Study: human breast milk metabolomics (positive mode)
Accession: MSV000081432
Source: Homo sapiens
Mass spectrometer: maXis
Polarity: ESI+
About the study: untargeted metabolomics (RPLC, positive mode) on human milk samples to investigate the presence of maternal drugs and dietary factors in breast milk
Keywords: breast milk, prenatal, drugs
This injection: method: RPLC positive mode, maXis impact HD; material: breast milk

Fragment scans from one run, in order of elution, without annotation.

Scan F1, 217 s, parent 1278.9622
#1 pic 126.0564 / 8
#2 pic 186.0809 / 13
#3 pic 286.1756 / 15
#4 pic 287.1772 / 19
#5 pic 657.3348 / 9
#6 pic 729.3539 / 8
#7 pic 814.2149 / 9
#8 pic 858.3875 / 11
#9 pic 858.9042 / 11
#10 pic 859.4038 / 18
#11 pic 1043.4767 / 13
#12 pic 1059.8409 / 9
#13 pic 1083.2966 / 9
#14 pic 1111.7483 / 9
#15 pic 1160.9146 / 14
#16 pic 1273.0499 / 8
#17 pic 1275.7750 / 9
#18 pic 1278.9647 / 100

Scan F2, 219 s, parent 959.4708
#1 pic 87.0999 / 10
#2 pic 155.0326 / 8
#3 pic 171.1143 / 20
#4 pic 183.1489 / 29
#5 pic 201.1293 / 8
#6 pic 211.1443 / 34
#7 pic 259.1531 / 9
#8 pic 279.1176 / 8
#9 pic 286.1758 / 100
#10 pic 287.1793 / 16
#11 pic 385.2431 / 8
#12 pic 401.2399 / 10
#13 pic 450.7455 / 8
#14 pic 733.3818 / 8
#15 pic 765.3498 / 9
#16 pic 789.3642 / 10
#17 pic 858.4168 / 16
#18 pic 864.8486 / 9

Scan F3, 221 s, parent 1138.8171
#1 pic 86.0968 / 11
#2 pic 112.0886 / 11
#3 pic 120.0862 / 15
#4 pic 139.0499 / 11
#5 pic 171.0078 / 10
#6 pic 183.1465 / 22
#7 pic 190.1214 / 10
#8 pic 205.0910 / 13
#9 pic 208.9924 / 10
#10 pic 211.1413 / 35
#11 pic 261.1560 / 27
#12 pic 286.1770 / 100
#13 pic 287.1770 / 45
#14 pic 366.1371 / 16
#15 pic 381.1831 / 10
#16 pic 718.3655 / 10
#17 pic 876.1338 / 10
#18 pic 1135.8523 / 10

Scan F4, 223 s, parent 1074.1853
#1 pic 183.1502 / 24
#2 pic 189.1226 / 6
#3 pic 211.1451 / 20
#4 pic 286.1760 / 100
#5 pic 287.1794 / 18
#6 pic 385.2435 / 11

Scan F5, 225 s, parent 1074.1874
#1 pic 86.0974 / 6
#2 pic 138.0521 / 7
#3 pic 183.1492 / 16
#4 pic 189.1225 / 9
#5 pic 204.0860 / 5
#6 pic 211.1457 / 17
#7 pic 252.1318 / 4
#8 pic 286.1757 / 100
#9 pic 287.1794 / 9
#10 pic 385.2442 / 7
#11 pic 513.7702 / 5
#12 pic 552.2596 / 4
#13 pic 928.2108 / 6

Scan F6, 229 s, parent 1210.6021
#1 pic 138.0548 / 11
#2 pic 168.0682 / 8
#3 pic 183.1497 / 9
#4 pic 189.1215 / 11
#5 pic 204.0852 / 9
#6 pic 211.1464 / 13
#7 pic 286.1754 / 100
#8 pic 287.1785 / 20
#9 pic 385.2437 / 12
#10 pic 686.4175 / 7
#11 pic 867.4192 / 7
#12 pic 943.9412 / 7
#13 pic 952.4183 / 7
#14 pic 1018.4683 / 8
#15 pic 1067.5133 / 21
#16 pic 1068.0258 / 13
#17 pic 1069.0300 / 7
#18 pic 1210.5936 / 7

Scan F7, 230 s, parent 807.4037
#1 pic 106.0949 / 9
#2 pic 159.1154 / 32
#3 pic 183.1495 / 41
#4 pic 185.1574 / 9
#5 pic 187.1072 / 22
#6 pic 189.0894 / 13
#7 pic 189.1276 / 21
#8 pic 211.1436 / 39
#9 pic 265.0069 / 8
#10 pic 286.1756 / 100
#11 pic 287.1791 / 35
#12 pic 349.6691 / 9
#13 pic 385.2437 / 13
#14 pic 515.2187 / 9
#15 pic 568.8637 / 10
#16 pic 615.9260 / 9
#17 pic 761.8346 / 9
#18 pic 803.9129 / 9

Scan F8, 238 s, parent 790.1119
#1 pic 129.1032 / 42
#2 pic 185.0934 / 25
#3 pic 198.1338 / 26
#4 pic 217.1344 / 60
#5 pic 226.1185 / 84
#6 pic 244.1658 / 100
#7 pic 245.1262 / 26
#8 pic 246.1305 / 26
#9 pic 339.2031 / 43
#10 pic 485.2963 / 37
#11 pic 485.7842 / 28
#12 pic 507.2235 / 32
#13 pic 582.3589 / 63
#14 pic 640.3680 / 34
#15 pic 640.8923 / 29
#16 pic 641.3647 / 27
#17 pic 753.4487 / 45
#18 pic 771.4705 / 29

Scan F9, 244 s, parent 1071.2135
#1 pic 86.0956 / 40
#2 pic 104.0527 / 28
#3 pic 129.1015 / 32
#4 pic 149.0755 / 41
#5 pic 185.0938 / 34
#6 pic 185.1304 / 26
#7 pic 187.1439 / 35
#8 pic 215.1377 / 26
#9 pic 232.1149 / 31
#10 pic 243.1360 / 35
#11 pic 253.1596 / 40
#12 pic 260.1072 / 72
#13 pic 261.1108 / 28
#14 pic 373.1914 / 100
#15 pic 661.9011 / 27
#16 pic 838.4957 / 44
#17 pic 841.9300 / 32
#18 pic 948.5222 / 27

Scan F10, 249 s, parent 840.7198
#1 pic 84.0792 / 23
#2 pic 110.0706 / 41
#3 pic 129.0686 / 24
#4 pic 129.1034 / 41
#5 pic 130.0643 / 58
#6 pic 136.0765 / 100
#7 pic 159.0910 / 43
#8 pic 169.1335 / 35
#9 pic 186.1229 / 25
#10 pic 187.1407 / 26
#11 pic 201.1232 / 34
#12 pic 226.1557 / 25
#13 pic 227.1733 / 24
#14 pic 251.1082 / 25
#15 pic 267.1859 / 19
#16 pic 280.1657 / 21
#17 pic 348.1996 / 24
#18 pic 634.3499 / 23

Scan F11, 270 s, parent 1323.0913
#1 pic 120.0803 / 80
#2 pic 126.0563 / 18
#3 pic 129.1016 / 26
#4 pic 136.0758 / 100
#5 pic 137.0827 / 17
#6 pic 138.0552 / 90
#7 pic 168.0644 / 40
#8 pic 186.0773 / 22
#9 pic 187.0872 / 12
#10 pic 201.1257 / 17
#11 pic 204.0867 / 58
#12 pic 240.1326 / 14
#13 pic 274.0957 / 20
#14 pic 296.1956 / 16
#15 pic 366.1382 / 31
#16 pic 367.1345 / 14
#17 pic 751.8867 / 13
#18 pic 806.1350 / 12

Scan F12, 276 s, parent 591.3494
#1 pic 117.0700 / 6
#2 pic 233.1341 / 16
#3 pic 278.1903 / 100
#4 pic 279.1954 / 24

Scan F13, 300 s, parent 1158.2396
#1 pic 84.0428 / 20
#2 pic 110.0710 / 22
#3 pic 120.0820 / 32
#4 pic 129.0999 / 40
#5 pic 138.0564 / 33
#6 pic 169.0975 / 27
#7 pic 183.1508 / 23
#8 pic 198.1171 / 29
#9 pic 204.0850 / 43
#10 pic 211.1446 / 41
#11 pic 226.1157 / 100
#12 pic 227.1223 / 27
#13 pic 282.1800 / 26
#14 pic 327.1665 / 26
#15 pic 366.1392 / 23
#16 pic 408.2559 / 20
#17 pic 410.2364 / 22
#18 pic 624.3632 / 21

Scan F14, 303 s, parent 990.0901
#1 pic 110.0722 / 43
#2 pic 115.0881 / 46
#3 pic 129.1011 / 32
#4 pic 183.1464 / 73
#5 pic 184.1545 / 27
#6 pic 211.1434 / 62
#7 pic 212.1411 / 25
#8 pic 226.1178 / 100
#9 pic 226.1564 / 28
#10 pic 233.1292 / 30
#11 pic 245.1285 / 31
#12 pic 354.1747 / 35
#13 pic 410.2367 / 33
#14 pic 511.2885 / 47
#15 pic 624.3638 / 34
#16 pic 677.3937 / 25
#17 pic 721.4250 / 28
#18 pic 862.4847 / 25

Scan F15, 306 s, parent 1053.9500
#1 pic 86.0941 / 26
#2 pic 110.0720 / 24
#3 pic 115.0852 / 29
#4 pic 120.0804 / 25
#5 pic 136.0760 / 31
#6 pic 159.0885 / 25
#7 pic 169.1347 / 28
#8 pic 183.1480 / 37
#9 pic 197.1279 / 22
#10 pic 203.1247 / 25
#11 pic 211.1435 / 41
#12 pic 226.1180 / 100
#13 pic 226.1522 / 25
#14 pic 252.1080 / 21
#15 pic 257.1227 / 23
#16 pic 354.1754 / 23
#17 pic 572.2874 / 23
#18 pic 624.3733 / 34

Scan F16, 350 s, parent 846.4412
#1 pic 107.0854 / 6
#2 pic 112.0863 / 5
#3 pic 119.0849 / 100
#4 pic 120.0903 / 13
#5 pic 129.0517 / 14
#6 pic 135.0803 / 34
#7 pic 136.0807 / 9
#8 pic 173.0907 / 4
#9 pic 190.9607 / 4
#10 pic 227.1202 / 5
#11 pic 234.1510 / 4
#12 pic 281.1386 / 24
#13 pic 402.1493 / 6
#14 pic 404.4285 / 4
#15 pic 415.2104 / 56
#16 pic 416.2123 / 13
#17 pic 437.1934 / 32
#18 pic 438.1949 / 6

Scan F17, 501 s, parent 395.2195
#1 pic 116.9757 / 53
#2 pic 130.9989 / 37
#3 pic 157.0144 / 31
#4 pic 158.9941 / 37
#5 pic 170.9955 / 73
#6 pic 172.9891 / 47
#7 pic 173.0107 / 66
#8 pic 174.9912 / 90
#9 pic 176.9870 / 51
#10 pic 181.0509 / 32
#11 pic 185.0105 / 50
#12 pic 187.0267 / 34
#13 pic 189.0059 / 100
#14 pic 191.0002 / 74
#15 pic 199.0254 / 45
#16 pic 209.0844 / 30
#17 pic 331.1776 / 33
#18 pic 349.1857 / 34

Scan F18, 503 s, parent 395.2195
#1 pic 98.9617 / 29
#2 pic 131.0000 / 70
#3 pic 143.0007 / 29
#4 pic 145.0138 / 41
#5 pic 155.0376 / 27
#6 pic 157.0153 / 27
#7 pic 158.9955 / 36
#8 pic 170.9955 / 51
#9 pic 173.0104 / 47
#10 pic 174.9912 / 81
#11 pic 176.9849 / 54
#12 pic 177.0054 / 33
#13 pic 181.0520 / 30
#14 pic 185.0054 / 30
#15 pic 189.0037 / 100
#16 pic 191.0023 / 30
#17 pic 209.0831 / 40
#18 pic 331.1781 / 38

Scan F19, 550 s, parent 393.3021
#1 pic 109.1174 / 7
#2 pic 133.9886 / 7
#3 pic 134.0991 / 7
#4 pic 141.0260 / 7
#5 pic 145.0151 / 9
#6 pic 149.0262 / 100
#7 pic 150.0291 / 16
#8 pic 156.9906 / 9
#9 pic 164.9735 / 7
#10 pic 167.0766 / 7
#11 pic 171.0053 / 7
#12 pic 172.1005 / 7
#13 pic 177.0045 / 10
#14 pic 184.0783 / 13
#15 pic 189.0090 / 7
#16 pic 260.8848 / 7
#17 pic 350.1986 / 7
#18 pic 393.3017 / 15

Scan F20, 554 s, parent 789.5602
#1 pic 184.0768 / 100
#2 pic 185.0821 / 8
#3 pic 341.3094 / 9
#4 pic 350.2724 / 5
#5 pic 603.5433 / 35
#6 pic 604.5465 / 12
#7 pic 605.5543 / 7

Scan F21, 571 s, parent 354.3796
#1 pic 83.0893 / 12
#2 pic 88.0781 / 21
#3 pic 88.1173 / 11
#4 pic 97.0864 / 10
#5 pic 149.1396 / 11
#6 pic 158.1522 / 11
#7 pic 170.0915 / 11
#8 pic 172.1902 / 10
#9 pic 198.1060 / 11
#10 pic 200.0694 / 10
#11 pic 213.8749 / 12
#12 pic 242.2542 / 10
#13 pic 284.3014 / 80
#14 pic 285.3060 / 12
#15 pic 287.3151 / 13
#16 pic 295.1786 / 11
#17 pic 312.3286 / 17
#18 pic 354.3781 / 100

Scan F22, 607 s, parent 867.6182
#1 pic 87.0434 / 100
#2 pic 115.0745 / 24
#3 pic 117.0888 / 35
#4 pic 175.1295 / 32
#5 pic 203.1265 / 43
#6 pic 207.1318 / 18
#7 pic 218.1871 / 18
#8 pic 221.1392 / 17
#9 pic 261.1657 / 31
#10 pic 291.2198 / 17
#11 pic 304.9290 / 15
#12 pic 327.2341 / 14
#13 pic 330.2426 / 15
#14 pic 349.2561 / 17
#15 pic 475.2926 / 17
#16 pic 567.2302 / 15
#17 pic 645.4691 / 16
#18 pic 707.4508 / 24

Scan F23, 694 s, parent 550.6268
#1 pic 133.0818 / 5
#2 pic 184.9738 / 5
#3 pic 242.0653 / 5
#4 pic 283.2649 / 6
#5 pic 305.1790 / 6
#6 pic 307.1895 / 8
#7 pic 315.1810 / 10
#8 pic 331.1933 / 6
#9 pic 333.2404 / 5
#10 pic 345.2491 / 5
#11 pic 365.0914 / 7
#12 pic 371.2261 / 8
#13 pic 418.2619 / 6
#14 pic 482.2868 / 5
#15 pic 502.6798 / 6
#16 pic 536.4958 / 6
#17 pic 548.3854 / 6
#18 pic 550.6310 / 100

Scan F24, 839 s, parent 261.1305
#1 pic 100.9716 / 8
#2 pic 101.0537 / 10
#3 pic 105.0698 / 11
#4 pic 107.0490 / 11
#5 pic 119.0825 / 8
#6 pic 133.0663 / 9
#7 pic 134.0692 / 10
#8 pic 145.0624 / 8
#9 pic 147.0817 / 8
#10 pic 149.0568 / 15
#11 pic 149.0859 / 8
#12 pic 150.1265 / 9
#13 pic 164.1055 / 15
#14 pic 167.0738 / 13
#15 pic 183.0881 / 8
#16 pic 184.0965 / 12
#17 pic 220.1744 / 13
#18 pic 261.1302 / 100

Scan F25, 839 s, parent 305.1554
#1 pic 81.0707 / 9
#2 pic 126.9773 / 6
#3 pic 135.0192 / 6
#4 pic 145.1007 / 6
#5 pic 148.1045 / 6
#6 pic 158.0793 / 7
#7 pic 159.1132 / 7
#8 pic 188.0980 / 8
#9 pic 191.1447 / 8
#10 pic 201.1666 / 7
#11 pic 203.1621 / 7
#12 pic 203.1847 / 7
#13 pic 217.0631 / 7
#14 pic 219.2122 / 6
#15 pic 245.1419 / 6
#16 pic 246.0830 / 7
#17 pic 270.1244 / 6
#18 pic 305.1560 / 100

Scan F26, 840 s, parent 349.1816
#1 pic 87.0404 / 4
#2 pic 101.0575 / 4
#3 pic 131.0505 / 5
#4 pic 135.1162 / 4
#5 pic 149.0665 / 4
#6 pic 149.0932 / 4
#7 pic 180.1093 / 4
#8 pic 188.1335 / 5
#9 pic 202.2338 / 4
#10 pic 205.1617 / 4
#11 pic 220.2642 / 5
#12 pic 261.1438 / 4
#13 pic 275.1099 / 4
#14 pic 329.1946 / 5
#15 pic 344.1813 / 5
#16 pic 346.8935 / 4
#17 pic 347.1659 / 16
#18 pic 349.1805 / 100

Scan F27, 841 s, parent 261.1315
#1 pic 88.9334 / 24
#2 pic 91.0579 / 38
#3 pic 117.0719 / 24
#4 pic 121.0641 / 27
#5 pic 122.0599 / 23
#6 pic 136.0825 / 25
#7 pic 145.0654 / 32
#8 pic 149.0590 / 23
#9 pic 161.0962 / 55
#10 pic 162.0988 / 23
#11 pic 163.1003 / 29
#12 pic 164.0740 / 28
#13 pic 164.1061 / 42
#14 pic 179.1053 / 25
#15 pic 189.0903 / 65
#16 pic 220.1659 / 41
#17 pic 245.1577 / 32
#18 pic 261.1341 / 100
